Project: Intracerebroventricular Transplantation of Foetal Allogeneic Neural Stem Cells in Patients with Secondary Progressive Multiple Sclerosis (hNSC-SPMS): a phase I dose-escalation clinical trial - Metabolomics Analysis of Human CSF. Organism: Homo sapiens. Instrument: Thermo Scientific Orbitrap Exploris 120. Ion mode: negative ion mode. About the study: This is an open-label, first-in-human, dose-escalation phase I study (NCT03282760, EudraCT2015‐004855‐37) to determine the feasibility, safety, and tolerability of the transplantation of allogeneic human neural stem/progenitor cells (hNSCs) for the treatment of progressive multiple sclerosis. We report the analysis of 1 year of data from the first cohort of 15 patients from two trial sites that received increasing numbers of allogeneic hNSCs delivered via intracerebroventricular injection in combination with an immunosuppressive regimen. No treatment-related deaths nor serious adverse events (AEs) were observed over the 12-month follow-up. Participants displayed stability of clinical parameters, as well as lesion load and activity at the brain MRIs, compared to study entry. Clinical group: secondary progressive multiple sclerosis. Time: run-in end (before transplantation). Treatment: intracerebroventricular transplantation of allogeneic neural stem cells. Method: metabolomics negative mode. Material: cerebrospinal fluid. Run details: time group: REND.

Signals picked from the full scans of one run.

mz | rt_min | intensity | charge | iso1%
543.3093 | 2.17 | 2.5e6 | - | -
145.9631 | 2.17 | 2.3e6 | - | -
420.2505 | 2.17 | 2.2e6 | - | -
157.1234 | 2.18 | 1.7e7 | 1 | 8
487.4189 | 2.18 | 2.0e6 | 1 | 44
473.2180 | 2.18 | 9.7e7 | 1 | 29
371.0658 | 2.18 | 6.3e7 | 1 | 24
459.2025 | 2.18 | 1.2e7 | 1 | 28
389.0765 | 2.18 | 9.9e6 | 1 | 21
449.1737 | 2.18 | 7.9e6 | 1 | 25
365.1641 | 2.18 | 3.2e6 | 1 | 11
571.3278 | 2.18 | 2.1e6 | - | -
470.2611 | 2.18 | 1.6e6 | 1 | 20
315.0578 | 2.18 | 1.5e6 | - | -
453.2710 | 2.18 | 1.4e6 | - | -
297.0472 | 2.19 | 1.6e7 | 1 | 5
301.0232 | 2.19 | 5.5e6 | - | -
298.0467 | 2.19 | 3.1e6 | - | -
425.0533 | 2.19 | 2.5e6 | 1 | 32
359.0475 | 2.19 | 3.6e7 | 1 | 17
345.0318 | 2.19 | 9.6e6 | - | -
346.0307 | 2.19 | 1.5e6 | - | -
211.1340 | 2.19 | 2.7e6 | 1 | 13
333.1380 | 2.20 | 1.6e6 | 1 | 13
351.2028 | 2.21 | 3.4e6 | - | -
389.3091 | 2.22 | 9.5e7 | 1 | 23
375.2936 | 2.22 | 1.3e7 | 1 | 20
365.2184 | 2.22 | 1.3e7 | 1 | 13
305.1974 | 2.22 | 9.6e6 | 1 | 12
425.1853 | 2.22 | 1.6e6 | - | -
299.0265 | 2.22 | 1.8e7 | 1 | 4
300.0259 | 2.22 | 3.1e6 | - | -
533.4064 | 2.22 | 3.0e6 | 1 | 32
373.0452 | 2.23 | 6.3e6 | - | -
239.0234 | 2.23 | 4.0e6 | - | -
134.8947 | 2.23 | 2.4e6 | - | -
419.1515 | 2.23 | 1.7e6 | 1 | 19
257.1758 | 2.24 | 2.5e7 | 1 | 15
587.4714 | 2.24 | 3.0e6 | - | -
329.0735 | 2.24 | 1.7e6 | - | -
92.0216 | 2.25 | 9.7e6 | - | -
313.0783 | 2.26 | 1.0e9 | 1 | 26
91.0221 | 2.26 | 2.3e8 | 1 | 2
297.0471 | 2.26 | 1.3e8 | - | -
349.0550 | 2.26 | 5.3e7 | - | -
351.0521 | 2.26 | 2.5e7 | - | -
298.0466 | 2.26 | 2.4e7 | 1 | 12
165.0409 | 2.26 | 2.2e7 | 1 | 4
299.0441 | 2.26 | 1.8e7 | - | -
316.0740 | 2.26 | 1.5e7 | 1 | 13
350.0539 | 2.26 | 9.5e6 | - | -
74.9908 | 2.26 | 7.1e6 | - | -
315.0583 | 2.26 | 6.5e6 | - | -
317.0722 | 2.26 | 6.3e6 | - | -
373.0452 | 2.26 | 5.3e6 | 1 | 20
352.0508 | 2.26 | 4.2e6 | - | -
93.0013 | 2.26 | 3.4e6 | - | -
353.0489 | 2.26 | 3.2e6 | - | -
166.0404 | 2.26 | 2.5e6 | - | -
173.0251 | 2.26 | 2.4e6 | - | -
359.0840 | 2.26 | 2.4e6 | - | -
149.0095 | 2.26 | 2.0e6 | - | -
501.4345 | 2.27 | 9.7e6 | 1 | 29
443.2422 | 2.27 | 4.0e6 | 1 | 26
132.8679 | 2.27 | 3.9e6 | - | -
341.1740 | 2.27 | 2.9e6 | - | -
501.0514 | 2.27 | 2.5e6 | 1 | 31
134.8649 | 2.27 | 2.1e6 | - | -
375.0245 | 2.27 | 2.0e6 | - | -
253.1422 | 2.27 | 1.9e6 | - | -
447.0641 | 2.27 | 1.7e6 | - | -
579.4117 | 2.27 | 1.6e6 | - | -
171.1391 | 2.27 | 4.9e7 | 1 | 10
299.0265 | 2.27 | 1.1e7 | - | -
561.2229 | 2.28 | 4.4e6 | 1 | 33
389.0764 | 2.28 | 1.8e8 | 1 | 28
449.0975 | 2.28 | 1.2e8 | 1 | 30
425.0532 | 2.28 | 7.9e7 | 1 | 24
435.0820 | 2.28 | 2.6e7 | 1 | 26
599.0602 | 2.28 | 1.7e7 | 1 | 47
449.0434 | 2.28 | 1.6e7 | 1 | 31
671.0998 | 2.28 | 1.5e7 | 1 | 50
452.0722 | 2.28 | 1.3e7 | 1 | 24
521.0829 | 2.28 | 6.6e6 | 1 | 36
377.0037 | 2.28 | 6.0e6 | - | -
429.0467 | 2.28 | 4.4e6 | 1 | 19
509.0644 | 2.28 | 3.1e6 | - | -
317.0370 | 2.28 | 1.9e6 | - | -
393.0702 | 2.28 | 1.9e6 | - | -
223.0283 | 2.29 | 1.2e8 | 1 | 5
224.0279 | 2.29 | 1.7e7 | 1 | 6
373.0452 | 2.29 | 1.0e7 | 1 | 22
433.0663 | 2.29 | 4.5e6 | 1 | 20
391.3060 | 2.29 | 2.3e6 | - | -
241.0389 | 2.29 | 2.7e6 | - | -
499.0721 | 2.29 | 1.9e6 | 1 | 32
112.9856 | 2.29 | 1.9e6 | - | -
353.0489 | 2.29 | 1.7e6 | - | -
313.0784 | 2.30 | 1.6e8 | 1 | 2
373.0995 | 2.30 | 3.6e7 | 1 | 16
